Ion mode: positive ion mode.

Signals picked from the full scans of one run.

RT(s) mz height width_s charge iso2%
324 837.252 2.0e1 3 - -
324 154.999 1.7e1 5 - -
324 100.509 1.3e1 5 - -
325 520.225 3.5e1 6 - -
325 112.015 2.0e1 7 - -
325 449.110 1.7e1 4 - -
326 684.180 4.5e1 4 - -
326 128.950 4.9e1 8 - -
327 149.023 1.6e1 4 - -
328 186.955 4.1e1 15 - -
328 686.165 1.6e1 5 - -
328 158.002 1.6e1 5 - -
330 509.144 3.5e1 4 - -
330 963.266 2.3e1 4 - -
331 740.258 1.5e1 4 - -
331 479.136 1.5e1 5 - -
331 100.510 1.4e1 4 - -
331 177.057 2.1e1 6 - -
331 718.244 1.8e1 5 - -
331 830.202 1.8e1 4 - -
332 759.204 5.2e1 4 - -
332 492.130 2.0e1 4 - -
332 514.136 3.1e1 3 - -
332 761.231 3.0e1 4 - -
332 641.195 1.4e1 4 - -
334 835.267 4.9e1 3 - -
334 141.958 5.3e1 26 - -
334 592.201 2.7e1 4 - -
334 111.982 2.5e1 4 - -
334 613.303 2.3e1 2 - -
335 285.170 2.6e1 5 - -
337 401.161 3.2e1 4 - -
338 110.017 1.9e1 7 - -
339 128.953 4.8e1 19 - -
340 771.231 5.2e1 4 - -
340 115.966 2.1e1 10 - -
340 494.145 1.7e1 2 - -
341 113.964 6.3e1 28 - -
341 637.176 1.5e1 4 - -
341 405.123 5.3e1 4 - -
341 285.165 3.3e1 2 - -
342 739.195 4.7e1 4 - -
342 494.124 3.2e1 2 - -
343 186.958 3.5e1 5 - -
343 182.983 1.5e1 4 - -
346 549.127 2.3e1 4 - -
346 494.131 1.6e1 4 - -
348 112.017 2.4e1 25 - -
348 102.093 2.1e1 5 - -
349 407.173 4.2e1 3 - -
349 719.220 4.0e1 3 - -
349 468.235 3.8e1 3 - -
350 186.962 3.0e1 4 - -
350 371.138 1.5e1 4 - -
350 754.253 3.4e1 4 - -
350 759.207 2.6e1 3 - -
350 1051.906 1.5e1 6 - -
350 177.050 1.4e1 4 - -
351 113.963 6.8e1 8 - -
351 113.965 7.2e1 99 - -
351 141.960 6.4e1 9 - -
351 227.026 3.3e1 3 - -
352 110.017 1.5e1 10 - -
352 115.968 1.3e1 4 - -
353 213.149 2.2e1 6 - -
353 233.985 3.7e1 3 - -
353 401.126 2.9e1 2 - -
354 775.209 5.2e1 4 1 -
354 121.027 4.0e1 4 - -
354 515.248 6.6e1 3 - -
354 497.236 2.9e1 4 - -
354 171.147 1.5e1 4 - -
356 689.204 5.9e1 5 - -
356 112.018 2.5e1 11 - -
356 703.253 1.8e1 4 - -
358 141.958 5.5e1 5 - -
358 186.958 3.8e1 15 - -
358 1209.367 2.6e1 4 - -
358 100.510 1.7e1 11 - -
358 128.950 5.6e1 8 - -
359 745.195 3.9e1 5 - -
359 1048.550 2.8e1 5 - -
360 193.122 2.9e1 3 - -
362 701.192 4.6e1 3 - -
362 111.982 2.1e1 19 - -
363 353.086 3.6e1 6 - -
363 599.122 2.9e1 3 - -
364 557.162 2.9e1 4 - -
364 111.019 7.0e1 71 - -
364 169.977 1.5e1 4 - -
365 331.082 4.1e1 7 - -
365 827.279 2.9e1 4 - -
366 331.087 4.4e1 4 - -
366 154.993 2.1e1 2 - -
366 493.141 1.8e1 6 - -
366 672.190 3.9e1 4 - -
366 115.969 1.5e1 11 - -
367 629.132 6.7e1 4 - -
368 128.953 4.9e1 18 - -
368 479.133 1.4e1 3 - -
